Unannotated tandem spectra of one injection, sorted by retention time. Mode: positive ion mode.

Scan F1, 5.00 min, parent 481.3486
83.087, 13
84.041, 8
142.133, 7
155.072, 7
162.997, 9
163.118, 10
172.914, 11
198.867, 8
207.000, 11
209.134, 7
231.212, 8
245.189, 7
254.228, 9
266.181, 7
288.137, 7
291.236, 6
308.251, 8
314.982, 6
315.245, 8
339.252, 16
376.221, 8
397.110, 8
399.316, 8
404.235, 7
405.341, 7
423.338, 7
423.387, 8
424.358, 8
436.976, 11
437.303, 8
439.936, 7
461.057, 8
465.311, 7
466.364, 8
479.333, 10
481.349, 100

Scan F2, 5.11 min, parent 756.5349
123.036, 6
151.037, 4
184.072, 100
184.889, 5
186.176, 4
259.051, 3
310.842, 4
333.274, 6
335.837, 3
343.217, 5
363.300, 6
385.803, 3
422.803, 4
430.675, 4
459.246, 4
471.335, 3
496.345, 3
497.253, 4
519.190, 2
554.929, 5
557.329, 4
558.064, 3
586.591, 4
599.612, 3
611.753, 4
627.854, 3
632.024, 3
635.229, 4
687.023, 3
690.388, 3
690.660, 4
694.680, 3
696.379, 3
712.414, 4
717.479, 3
725.071, 3

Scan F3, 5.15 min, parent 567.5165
199.170, 9
259.087, 7
281.293, 13
282.280, 22
283.282, 10
295.156, 7
299.307, 26
309.323, 23
310.312, 22
313.216, 7
327.331, 13
337.160, 9
344.136, 9
367.177, 8
368.349, 7
374.211, 13
391.759, 9
412.290, 8
425.153, 7
500.711, 9
504.151, 9
505.268, 9
517.431, 8
524.749, 10
529.330, 7
532.799, 8
533.516, 8
535.384, 8
539.400, 7
549.504, 24
564.369, 7
564.446, 7
565.324, 7
565.556, 40
565.618, 9
567.520, 100

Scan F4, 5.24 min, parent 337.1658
142.000, 10
153.020, 12
160.965, 9
169.016, 10
170.994, 12
184.890, 12
184.984, 11
185.015, 12
188.993, 10
190.009, 6
191.000, 14
193.034, 8
193.088, 10
201.013, 8
205.014, 8
209.008, 8
210.998, 10
211.024, 8
223.091, 9
225.034, 6
226.047, 10
227.057, 18
229.036, 10
233.078, 9
235.098, 9
239.031, 8
239.062, 8
249.111, 9
253.047, 13
267.094, 10
277.073, 14
289.143, 10
295.087, 6
335.153, 17
335.299, 13
337.167, 100

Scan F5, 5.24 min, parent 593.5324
80.947, 4
121.100, 8
127.091, 6
137.129, 8
163.148, 6
179.102, 6
199.111, 6
235.037, 5
251.037, 6
279.227, 8
280.690, 7
311.295, 5
323.241, 11
339.228, 8
341.242, 8
349.146, 5
367.262, 7
367.308, 6
395.269, 6
426.135, 5
456.183, 8
474.178, 7
483.447, 5
506.546, 8
533.407, 7
549.093, 6
575.513, 24
576.529, 27
587.345, 5
588.893, 5
590.395, 5
590.550, 6
591.357, 11
591.451, 7
591.911, 5
593.528, 100

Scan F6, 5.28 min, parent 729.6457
124.997, 3
183.800, 3
184.074, 81
185.079, 8
186.085, 5
187.089, 4
245.029, 4
264.241, 3
327.123, 4
331.212, 3
337.212, 4
337.277, 4
376.319, 100
377.324, 16
378.319, 4
390.270, 4
426.148, 3
427.814, 4
435.374, 3
448.327, 3
527.165, 3
542.502, 6
544.318, 3
548.311, 3
591.528, 3
604.351, 3
666.715, 5
666.798, 3
667.480, 6
668.938, 3
687.439, 3
692.257, 4
712.907, 3
717.197, 4
726.556, 10
727.569, 6

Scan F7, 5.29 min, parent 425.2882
80.950, 4
121.103, 8
217.159, 4
289.239, 9
319.307, 6
367.188, 4
385.204, 5
389.339, 6
393.915, 7
397.257, 7
407.366, 4
425.284, 100

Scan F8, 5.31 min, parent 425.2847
82.945, 7
179.180, 9
187.148, 5
195.138, 6
207.886, 8
213.166, 6
255.152, 6
275.201, 5
316.121, 5
319.160, 10
335.299, 4
339.189, 4
355.323, 8
364.859, 5
366.227, 9
370.123, 4
370.660, 4
384.738, 10
387.330, 5
422.336, 9
423.231, 8
425.286, 100

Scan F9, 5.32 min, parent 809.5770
146.981, 2
184.073, 100
185.074, 8
186.076, 3
805.557, 4
806.564, 28
807.573, 16
809.583, 7

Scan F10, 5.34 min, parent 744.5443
80.950, 9
95.085, 12
149.132, 10
165.160, 9
173.029, 8
179.185, 16
184.072, 100
185.073, 10
253.142, 8
277.187, 10
311.209, 7
311.294, 9
325.095, 9
335.252, 11
376.327, 10
409.150, 7
411.001, 10
487.428, 7
502.136, 7
545.348, 7
552.382, 9
557.461, 10
579.227, 10
587.374, 10
597.478, 7
601.503, 8
603.539, 24
604.537, 12
605.559, 9
624.258, 8
690.720, 8
699.621, 9
701.974, 7
724.294, 9
742.570, 9
744.548, 27

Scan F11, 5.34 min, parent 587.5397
184.889, 29
195.135, 40
208.053, 49
217.129, 36
225.099, 35
244.034, 49
260.954, 35
267.153, 43
276.034, 27
298.141, 45
299.137, 100
306.254, 52
341.244, 31
341.304, 39
387.179, 29
397.257, 45
398.932, 30
404.091, 29
464.217, 36
504.264, 35
508.383, 36
513.254, 32
531.302, 39
536.503, 49
543.139, 38
544.298, 30
549.314, 56
549.439, 34
566.398, 47
576.381, 42
583.269, 45
584.247, 60
585.309, 42
585.354, 60
585.417, 30
585.967, 35

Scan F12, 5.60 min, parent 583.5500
157.085, 20
217.944, 25
225.099, 23
245.044, 26
253.070, 30
257.057, 22
277.105, 22
279.158, 30
280.228, 13
281.109, 14
281.217, 14
284.118, 15
287.160, 15
299.134, 17
325.176, 24
326.165, 23
348.244, 24
360.145, 17
361.245, 22
367.200, 15
385.235, 20
419.247, 16
465.405, 20
478.326, 34
513.301, 21
526.076, 22
544.435, 17
545.446, 17
554.513, 16
557.308, 14
559.290, 14
566.389, 15
566.538, 14
567.394, 22
583.552, 100

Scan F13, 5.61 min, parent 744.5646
133.104, 4
184.071, 45
209.080, 5
261.261, 4
271.112, 4
308.972, 4
326.292, 5
341.294, 3
343.190, 4
359.220, 4
382.717, 4
384.094, 4
410.760, 4
411.256, 5
419.275, 4
464.308, 6
475.068, 5
485.006, 4
505.392, 5
548.621, 4
586.129, 4
589.446, 4
600.526, 4
603.414, 4
603.532, 100
604.534, 40
605.403, 4
605.551, 5
619.547, 3
664.047, 7
664.317, 3
672.382, 4
675.385, 4
730.502, 4
731.373, 4
744.556, 25

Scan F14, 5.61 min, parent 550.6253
80.949, 5
121.102, 6
139.109, 7
149.987, 5
172.118, 6
193.007, 3
209.153, 9
253.194, 6
271.234, 4
327.290, 3
379.328, 6
389.337, 4
391.346, 9
393.218, 5
395.333, 5
404.308, 6
425.426, 5
430.099, 4
443.340, 7
459.053, 4
469.773, 4
487.403, 4
495.352, 3
495.411, 5
496.418, 4
497.434, 7
497.600, 4
500.299, 5
506.755, 3
510.313, 4
513.417, 3
525.308, 5
526.328, 4
542.743, 6
548.614, 5
550.629, 100

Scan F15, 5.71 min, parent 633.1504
133.100, 3
148.062, 2
223.065, 5
226.046, 3
239.095, 2
269.170, 3
281.259, 3
285.003, 2
285.043, 3
300.054, 3
301.074, 3
332.100, 4
355.065, 3
356.061, 4
357.072, 7
358.066, 3
359.064, 3
368.275, 3
371.093, 5
372.104, 10
373.097, 4
374.101, 3
375.092, 3
396.150, 3
428.274, 2
431.077, 4
436.344, 2
448.123, 4
519.275, 2
561.360, 3
612.436, 3
613.230, 3
618.465, 3
619.120, 3
630.367, 5
633.153, 100

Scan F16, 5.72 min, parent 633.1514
80.948, 3
151.112, 3
223.062, 3
224.065, 4
225.067, 3
226.056, 3
237.118, 3
241.077, 2
281.056, 2
283.890, 2
285.006, 4
287.004, 3
297.078, 5
299.085, 7
300.069, 5
301.061, 3
343.017, 2
355.061, 3
357.067, 9
358.069, 4
359.071, 3
371.105, 13
372.102, 11
373.098, 18
373.770, 2
374.097, 4
375.093, 4
469.802, 3
571.321, 3
572.123, 3
573.415, 2
604.430, 4
612.918, 3
631.269, 2
631.397, 3
633.153, 100

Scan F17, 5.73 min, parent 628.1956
148.064, 7
148.114, 6
149.045, 6
173.155, 6
207.029, 6
211.024, 6
223.063, 52
224.063, 9
239.093, 7
266.998, 10
281.053, 15
283.044, 9
285.013, 28
297.079, 14
297.240, 5
299.063, 34
306.719, 6
321.245, 5
331.109, 28
343.112, 11
355.069, 100
356.069, 21
357.069, 33
359.024, 25
360.030, 8
361.124, 10
371.100, 87
372.104, 11
373.094, 23
416.034, 6
429.088, 20
430.088, 6
445.118, 25
603.110, 7
625.454, 6
626.422, 11

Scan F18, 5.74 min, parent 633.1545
172.033, 7
208.030, 5
223.062, 7
282.054, 11
283.027, 10
321.121, 5
323.097, 9
325.114, 5
331.101, 35
332.104, 15
335.226, 9
337.119, 5
339.249, 5
343.106, 15
344.105, 8
353.280, 7
357.069, 6
360.037, 6
372.098, 8
373.098, 14
430.472, 5
432.036, 5
447.116, 5
479.181, 6
485.432, 5
557.460, 7
608.273, 5
629.225, 5
629.528, 6
630.242, 15
630.443, 5
631.168, 8
631.412, 6
631.460, 15
631.568, 7
633.152, 100

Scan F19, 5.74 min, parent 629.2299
151.038, 6
223.064, 8
224.053, 5
225.052, 5
255.119, 5
265.021, 5
273.115, 4
286.020, 5
286.128, 4
295.152, 5
299.072, 5
300.059, 9
309.115, 7
323.145, 11
331.105, 100
332.107, 13
333.107, 5
343.105, 76
343.298, 5
344.106, 5
345.107, 9
355.071, 27
356.072, 19
357.064, 5
371.101, 26
372.133, 6
373.102, 7
403.165, 5
445.118, 14
499.252, 5
526.248, 5
626.578, 5
626.642, 5
627.350, 5
627.454, 6
629.236, 72

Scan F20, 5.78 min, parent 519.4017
145.101, 2
221.146, 6
237.144, 2
239.161, 100
240.165, 7
257.177, 2
303.228, 14
304.234, 4
321.266, 2
377.266, 4
405.367, 2
487.417, 3
503.409, 5
517.391, 6
519.407, 63

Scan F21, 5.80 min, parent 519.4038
97.102, 5
135.086, 3
151.115, 4
159.117, 4
163.145, 4
183.209, 4
191.106, 4
197.133, 4
237.149, 7
239.161, 100
240.166, 33
247.060, 3
297.090, 4
303.229, 25
304.235, 7
321.171, 4
321.247, 5
322.232, 3
329.159, 4
349.314, 3
377.279, 5
391.361, 3
407.326, 4
429.147, 4
437.280, 3
459.241, 4
460.419, 4
463.319, 4
465.293, 3
475.235, 5
501.392, 4
503.395, 6
504.415, 3
505.418, 7
517.379, 15
519.402, 80

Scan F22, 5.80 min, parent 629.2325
91.116, 7
148.007, 5
170.989, 5
173.001, 5
199.029, 6
207.062, 6
215.138, 6
226.083, 5
239.173, 6
299.140, 5
300.120, 7
317.118, 5
321.124, 5
330.980, 7
331.100, 100
332.062, 5
332.101, 29
337.177, 8
341.891, 13
342.762, 6
343.103, 44
343.172, 8
344.106, 4
352.221, 6
371.100, 6
392.302, 7
581.215, 7
584.314, 8
585.352, 6
588.147, 6
596.441, 6
626.421, 7
626.578, 5
627.264, 9
627.514, 9
629.233, 54

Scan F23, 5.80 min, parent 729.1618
157.120, 2
184.073, 100
185.071, 3
185.891, 3
258.102, 2
262.243, 2
338.274, 3
422.252, 2
459.015, 3
506.077, 3
511.367, 2
523.479, 3
525.401, 2
563.368, 2
564.363, 4
585.529, 3
592.107, 4
599.388, 3
631.131, 4
634.180, 2
651.195, 2
653.243, 2
663.095, 4
664.133, 2
667.476, 3
668.450, 3
671.416, 3
685.470, 4
693.142, 21
694.146, 8
695.145, 4
711.148, 5
726.574, 2
727.333, 2
727.401, 2
727.575, 5

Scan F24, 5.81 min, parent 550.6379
105.069, 28
183.124, 47
190.896, 33
191.143, 35
199.006, 27
210.991, 60
266.852, 33
271.180, 36
280.234, 28
285.137, 28
293.150, 33
295.897, 40
337.160, 33
338.155, 21
343.202, 97
352.250, 42
365.797, 30
391.210, 28
397.281, 30
411.361, 26
419.391, 37
439.236, 34
462.351, 35
473.684, 26
479.328, 23
493.990, 48
532.439, 26
533.459, 29
535.424, 37
537.311, 27
546.972, 23
547.223, 40
547.361, 28
547.437, 100
548.330, 31
548.455, 52

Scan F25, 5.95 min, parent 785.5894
146.981, 3
184.073, 100
185.076, 7
619.492, 4
722.477, 3
781.556, 5
782.569, 25
783.572, 18
785.598, 5

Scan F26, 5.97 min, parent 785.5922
146.979, 3
184.073, 100
185.076, 5
598.485, 4
619.484, 3
781.553, 7
782.569, 29
783.576, 15
785.587, 9

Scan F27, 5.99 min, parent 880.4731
147.999, 7
169.021, 4
182.990, 5
278.229, 5
284.003, 4
305.980, 99
306.983, 19
307.979, 9
421.049, 6
431.008, 7
464.064, 4
479.074, 7
479.346, 4
491.128, 5
492.120, 6
502.345, 4
503.135, 6
518.152, 5
539.029, 8
556.984, 4
603.258, 5
620.545, 5
636.181, 5
645.440, 6
694.288, 6
721.484, 7
780.542, 6
782.576, 5
789.302, 5
805.163, 5
830.426, 6
859.494, 5
860.506, 5
876.565, 6
878.485, 7
880.483, 100

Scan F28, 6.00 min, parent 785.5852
184.072, 100
185.077, 7
598.490, 3
722.475, 2
781.552, 11
782.567, 25
783.576, 11
785.587, 9

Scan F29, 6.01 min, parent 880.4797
115.962, 11
146.985, 6
184.074, 8
204.992, 13
220.886, 8
237.226, 12
265.978, 7
303.980, 18
305.978, 100
306.977, 34
307.979, 7
323.175, 8
325.927, 10
369.008, 7
456.222, 6
459.242, 7
465.150, 7
478.336, 6
483.328, 8
523.102, 11
560.221, 12
564.221, 8
576.503, 10
601.211, 8
695.822, 6
721.472, 10
781.498, 7
787.516, 7
830.297, 9
834.437, 8
847.224, 7
863.511, 7
864.506, 6
878.459, 7
878.529, 11
880.475, 90

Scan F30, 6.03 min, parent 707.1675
167.058, 2
184.074, 39
223.066, 2
223.084, 2
225.059, 2
227.043, 2
268.001, 2
268.991, 2
299.076, 2
300.063, 2
355.065, 4
356.086, 2
357.064, 2
361.028, 3
371.097, 6
372.098, 4
373.093, 5
374.105, 2
429.082, 2
431.032, 2
431.094, 5
432.086, 2
445.125, 2
447.114, 3
475.976, 2
479.328, 2
591.407, 2
600.127, 2
646.450, 2
691.492, 2
696.318, 2
703.448, 2
703.572, 4
704.589, 4
705.590, 7
707.171, 100

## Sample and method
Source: Homo sapiens
Mass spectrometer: maXis
Preparation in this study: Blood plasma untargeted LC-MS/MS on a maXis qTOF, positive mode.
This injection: method: LC-MS/MS positive mode maXis; treatment: probe drugs (omeprazole, dextromethorphan, caffeine, midazolam); time: 005 min after dosing; clinical group: before antibiotics; material: blood plasma
Project: INN - Drug Metabolism Blood
